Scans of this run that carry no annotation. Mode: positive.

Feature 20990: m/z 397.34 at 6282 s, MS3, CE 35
peak | m/z | rel_int
:--- | :--- | :---
1 | 121.239 | 12
2 | 123.013 | 11
3 | 133.211 | 7
4 | 137.082 | 11
5 | 139.002 | 5
6 | 141.251 | 3
7 | 145.192 | 27
8 | 146.597 | 9
9 | 147.236 | 10
10 | 150.910 | 30
11 | 169.263 | 7
12 | 179.188 | 14
13 | 193.057 | 9
14 | 207.175 | 51
15 | 217.254 | 34
16 | 235.236 | 60
17 | 253.159 | 100
18 | 271.478 | 17

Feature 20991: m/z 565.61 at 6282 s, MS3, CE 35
peak | m/z | rel_int
:--- | :--- | :---
1 | 160.971 | 15
2 | 165.428 | 14
3 | 175.248 | 11
4 | 207.235 | 6
5 | 217.329 | 36
6 | 225.059 | 15
7 | 235.249 | 84
8 | 239.319 | 12
9 | 244.712 | 4
10 | 253.299 | 100
11 | 265.174 | 7
12 | 271.104 | 26
13 | 285.340 | 13
14 | 298.898 | 4
15 | 309.225 | 18
16 | 313.376 | 59
17 | 357.173 | 17
18 | 453.611 | 5
19 | 467.566 | 19
20 | 547.750 | 12

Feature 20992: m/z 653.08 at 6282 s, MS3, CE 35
peak | m/z | rel_int
:--- | :--- | :---
1 | 297.352 | 100
2 | 521.047 | 37

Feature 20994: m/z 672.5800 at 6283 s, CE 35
peak | m/z | rel_int
:--- | :--- | :---
1 | 357.400 | 6
2 | 370.359 | 6
3 | 381.360 | 5
4 | 383.340 | 27
5 | 384.288 | 39
6 | 385.409 | 7
7 | 397.391 | 44
8 | 399.472 | 20
9 | 439.426 | 6
10 | 465.566 | 5
11 | 466.409 | 5
12 | 493.445 | 15
13 | 494.469 | 48
14 | 495.439 | 11
15 | 507.695 | 5
16 | 522.273 | 5
17 | 551.289 | 7
18 | 565.577 | 11
19 | 566.465 | 100
20 | 567.546 | 49
21 | 595.575 | 5
22 | 622.776 | 16
23 | 634.793 | 6
24 | 636.646 | 5
25 | 637.330 | 15
26 | 653.398 | 15
27 | 654.192 | 71
28 | 655.185 | 90

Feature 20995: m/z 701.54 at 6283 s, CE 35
peak | m/z | rel_int
:--- | :--- | :---
1 | 293.243 | 22
2 | 319.285 | 20
3 | 383.363 | 5
4 | 419.440 | 36
5 | 445.479 | 32
6 | 473.490 | 4
7 | 549.643 | 3
8 | 557.700 | 4
9 | 585.555 | 11
10 | 613.599 | 100
11 | 641.535 | 4
12 | 683.261 | 3

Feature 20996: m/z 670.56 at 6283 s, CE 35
peak | m/z | rel_int
:--- | :--- | :---
1 | 369.291 | 9
2 | 383.366 | 42
3 | 397.384 | 61
4 | 411.330 | 4
5 | 493.425 | 33
6 | 565.506 | 100
7 | 593.723 | 6
8 | 621.357 | 3
9 | 652.914 | 65

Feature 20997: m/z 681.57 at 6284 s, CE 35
peak | m/z | rel_int
:--- | :--- | :---
1 | 327.832 | 12
2 | 342.232 | 15
3 | 383.422 | 49
4 | 384.463 | 26
5 | 411.445 | 23
6 | 423.148 | 15
7 | 425.436 | 55
8 | 439.402 | 48
9 | 443.083 | 24
10 | 453.544 | 21
11 | 456.720 | 15
12 | 467.189 | 26
13 | 484.938 | 14
14 | 495.439 | 100
15 | 499.062 | 12
16 | 508.375 | 16
17 | 509.376 | 14
18 | 513.225 | 15
19 | 523.675 | 22
20 | 537.665 | 63
21 | 555.206 | 28
22 | 564.490 | 19
23 | 591.661 | 23
24 | 592.698 | 46
25 | 593.655 | 20
26 | 636.547 | 17
27 | 649.598 | 12
28 | 663.090 | 22

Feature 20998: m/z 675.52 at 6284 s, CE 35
peak | m/z | rel_int
:--- | :--- | :---
1 | 293.307 | 37
2 | 321.359 | 4
3 | 391.230 | 4
4 | 419.402 | 40
5 | 447.479 | 3
6 | 503.500 | 3
7 | 515.465 | 15
8 | 559.580 | 6
9 | 565.545 | 6
10 | 587.608 | 100
11 | 615.441 | 9
12 | 657.231 | 12

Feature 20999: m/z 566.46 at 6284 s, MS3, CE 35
peak | m/z | rel_int
:--- | :--- | :---
1 | 165.036 | 57
2 | 188.845 | 23
3 | 208.225 | 28
4 | 218.339 | 43
5 | 242.746 | 100
6 | 254.208 | 96
7 | 456.777 | 71

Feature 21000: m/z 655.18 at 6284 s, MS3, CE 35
peak | m/z | rel_int
:--- | :--- | :---
1 | 219.969 | 17
2 | 255.247 | 32
3 | 359.574 | 19
4 | 373.544 | 8
5 | 388.708 | 14
6 | 445.267 | 20
7 | 447.151 | 16
8 | 463.330 | 30
9 | 482.443 | 32
10 | 493.808 | 12
11 | 528.596 | 8
12 | 551.351 | 100
13 | 566.736 | 12
14 | 581.305 | 13
15 | 609.905 | 30

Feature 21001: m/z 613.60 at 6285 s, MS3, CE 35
peak | m/z | rel_int
:--- | :--- | :---
1 | 190.953 | 6
2 | 263.537 | 5
3 | 273.231 | 4
4 | 275.285 | 8
5 | 293.388 | 100
6 | 319.004 | 15
7 | 321.235 | 6
8 | 330.574 | 6
9 | 331.446 | 4
10 | 333.332 | 31
11 | 347.227 | 4
12 | 359.413 | 32
13 | 361.422 | 15
14 | 557.550 | 33
15 | 569.558 | 3

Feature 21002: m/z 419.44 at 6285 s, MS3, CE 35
peak | m/z | rel_int
:--- | :--- | :---
1 | 265.414 | 23
2 | 275.104 | 23
3 | 293.348 | 100
4 | 309.521 | 46
5 | 333.304 | 39
6 | 363.247 | 27

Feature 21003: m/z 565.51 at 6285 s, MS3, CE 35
peak | m/z | rel_int
:--- | :--- | :---
1 | 189.094 | 12
2 | 193.318 | 8
3 | 207.006 | 10
4 | 217.281 | 100
5 | 225.035 | 14
6 | 235.297 | 46
7 | 253.227 | 75
8 | 271.200 | 21
9 | 281.056 | 5
10 | 309.446 | 6
11 | 313.338 | 54
12 | 357.851 | 4
13 | 453.421 | 18
14 | 467.556 | 3
15 | 547.430 | 7

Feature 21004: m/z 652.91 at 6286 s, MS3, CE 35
peak | m/z | rel_int
:--- | :--- | :---
1 | 280.236 | 66
2 | 410.516 | 72
3 | 635.340 | 100

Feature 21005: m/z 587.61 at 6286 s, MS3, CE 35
peak | m/z | rel_int
:--- | :--- | :---
1 | 263.153 | 24
2 | 275.369 | 57
3 | 293.400 | 97
4 | 333.135 | 42
5 | 359.550 | 6
6 | 495.466 | 17
7 | 531.666 | 100
8 | 543.220 | 9
9 | 569.015 | 23

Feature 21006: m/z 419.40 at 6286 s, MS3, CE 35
peak | m/z | rel_int
:--- | :--- | :---
1 | 263.425 | 24
2 | 271.440 | 33
3 | 275.278 | 43
4 | 363.334 | 100
5 | 406.380 | 23

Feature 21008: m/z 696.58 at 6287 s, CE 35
peak | m/z | rel_int
:--- | :--- | :---
1 | 383.361 | 23
2 | 397.359 | 38
3 | 409.443 | 33
4 | 411.448 | 3
5 | 423.316 | 29
6 | 451.529 | 3
7 | 563.510 | 7
8 | 591.521 | 100
9 | 664.499 | 5
10 | 678.742 | 11
11 | 679.355 | 32

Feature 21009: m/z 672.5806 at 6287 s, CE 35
peak | m/z | rel_int
:--- | :--- | :---
1 | 254.311 | 7
2 | 271.252 | 3
3 | 349.174 | 3
4 | 356.310 | 5
5 | 369.349 | 9
6 | 370.153 | 5
7 | 383.337 | 24
8 | 384.405 | 32
9 | 385.305 | 6
10 | 397.340 | 26
11 | 398.416 | 29
12 | 493.595 | 4
13 | 494.485 | 25
14 | 495.581 | 10
15 | 522.912 | 5
16 | 539.294 | 7
17 | 549.273 | 4
18 | 565.575 | 19
19 | 566.565 | 71
20 | 567.590 | 32
21 | 584.398 | 4
22 | 595.743 | 3
23 | 622.552 | 6
24 | 623.466 | 4
25 | 627.443 | 7
26 | 637.532 | 20
27 | 654.059 | 52
28 | 655.054 | 100

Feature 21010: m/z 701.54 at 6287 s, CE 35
peak | m/z | rel_int
:--- | :--- | :---
1 | 293.274 | 30
2 | 319.353 | 24
3 | 321.219 | 4
4 | 383.412 | 5
5 | 409.401 | 4
6 | 419.460 | 27
7 | 445.498 | 25
8 | 473.438 | 5
9 | 549.699 | 3
10 | 585.541 | 12
11 | 591.627 | 3
12 | 613.555 | 100
13 | 641.675 | 4
14 | 683.116 | 6

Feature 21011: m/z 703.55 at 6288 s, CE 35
peak | m/z | rel_int
:--- | :--- | :---
1 | 293.233 | 20
2 | 294.248 | 15
3 | 295.290 | 15
4 | 319.373 | 19
5 | 320.320 | 22
6 | 321.286 | 25
7 | 383.288 | 3
8 | 409.482 | 5
9 | 419.410 | 14
10 | 420.418 | 19
11 | 421.334 | 44
12 | 431.317 | 11
13 | 445.367 | 18
14 | 446.416 | 18
15 | 447.502 | 12
16 | 449.517 | 4
17 | 475.558 | 28
18 | 531.580 | 11
19 | 559.615 | 7
20 | 586.819 | 16
21 | 587.610 | 57
22 | 613.653 | 15
23 | 614.606 | 75
24 | 615.613 | 100
25 | 642.492 | 5
26 | 643.667 | 6
27 | 685.362 | 7

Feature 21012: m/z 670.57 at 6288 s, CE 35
peak | m/z | rel_int
:--- | :--- | :---
1 | 369.331 | 10
2 | 383.402 | 41
3 | 397.425 | 51
4 | 463.432 | 3
5 | 493.468 | 35
6 | 565.503 | 100
7 | 593.555 | 5
8 | 621.465 | 5
9 | 635.121 | 3
10 | 652.164 | 10
11 | 653.152 | 43

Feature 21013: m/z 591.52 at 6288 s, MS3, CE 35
peak | m/z | rel_int
:--- | :--- | :---
1 | 173.005 | 11
2 | 175.178 | 6
3 | 183.088 | 5
4 | 191.191 | 13
5 | 201.224 | 3
6 | 207.318 | 18
7 | 217.289 | 42
8 | 235.276 | 51
9 | 239.003 | 4
10 | 243.081 | 19
11 | 253.217 | 51
12 | 261.360 | 33
13 | 264.877 | 22
14 | 270.521 | 12
15 | 271.380 | 7
16 | 279.269 | 100
17 | 297.152 | 6
18 | 313.380 | 10
19 | 335.417 | 7
20 | 339.303 | 18
21 | 499.572 | 7
22 | 517.494 | 5

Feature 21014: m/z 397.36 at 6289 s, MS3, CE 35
peak | m/z | rel_int
:--- | :--- | :---
1 | 135.173 | 4
2 | 151.368 | 8
3 | 155.099 | 4
4 | 161.142 | 5
5 | 178.978 | 6
6 | 189.262 | 3
7 | 192.809 | 8
8 | 207.288 | 7
9 | 217.192 | 44
10 | 225.122 | 3
11 | 235.398 | 32
12 | 253.220 | 100
13 | 271.137 | 7
14 | 345.997 | 3

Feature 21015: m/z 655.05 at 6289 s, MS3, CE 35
peak | m/z | rel_int
:--- | :--- | :---
1 | 325.297 | 100
2 | 352.336 | 29
3 | 549.208 | 39
4 | 594.844 | 61

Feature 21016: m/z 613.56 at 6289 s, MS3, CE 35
peak | m/z | rel_int
:--- | :--- | :---
1 | 263.132 | 20
2 | 273.172 | 17
3 | 275.320 | 67
4 | 292.485 | 10
5 | 293.275 | 100
6 | 295.741 | 21
7 | 301.178 | 30
8 | 317.185 | 8
9 | 319.276 | 56
10 | 333.365 | 54
11 | 357.657 | 28
12 | 359.099 | 13
13 | 557.250 | 37

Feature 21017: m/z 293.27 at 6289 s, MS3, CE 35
peak | m/z | rel_int
:--- | :--- | :---
1 | 152.581 | 100

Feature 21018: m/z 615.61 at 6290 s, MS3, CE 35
peak | m/z | rel_int
:--- | :--- | :---
1 | 265.243 | 57
2 | 277.048 | 57
3 | 305.452 | 52
4 | 321.035 | 62
5 | 335.282 | 100

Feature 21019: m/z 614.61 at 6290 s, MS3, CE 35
peak | m/z | rel_int
:--- | :--- | :---
1 | 295.463 | 22
2 | 320.361 | 12
3 | 333.816 | 100
4 | 360.263 | 59
5 | 361.291 | 40
6 | 362.268 | 13
7 | 363.350 | 35
8 | 530.314 | 16

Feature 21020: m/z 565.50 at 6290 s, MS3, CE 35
peak | m/z | rel_int
:--- | :--- | :---
1 | 207.135 | 33
2 | 217.188 | 13
3 | 235.099 | 100
4 | 248.961 | 10
5 | 253.132 | 20
6 | 270.965 | 9
7 | 313.389 | 51
8 | 357.528 | 45
9 | 467.576 | 63
10 | 468.820 | 14
11 | 547.785 | 14

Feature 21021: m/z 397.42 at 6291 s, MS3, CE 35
peak | m/z | rel_int
:--- | :--- | :---
1 | 124.807 | 3
2 | 135.161 | 15
3 | 145.012 | 10
4 | 151.203 | 4
5 | 188.915 | 5
6 | 207.155 | 19
7 | 217.003 | 19
8 | 235.294 | 25
9 | 245.489 | 6
10 | 253.143 | 100
11 | 270.948 | 20
12 | 281.010 | 3
13 | 299.147 | 6
14 | 309.686 | 4
15 | 337.217 | 6
16 | 379.372 | 4

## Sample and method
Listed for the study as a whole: food metagenome, blank sample
Mass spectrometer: LTQ-FT (Thermo Fisher Scientific)
This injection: organism: food metagenome; food: Cheese (Parmesan)
Title: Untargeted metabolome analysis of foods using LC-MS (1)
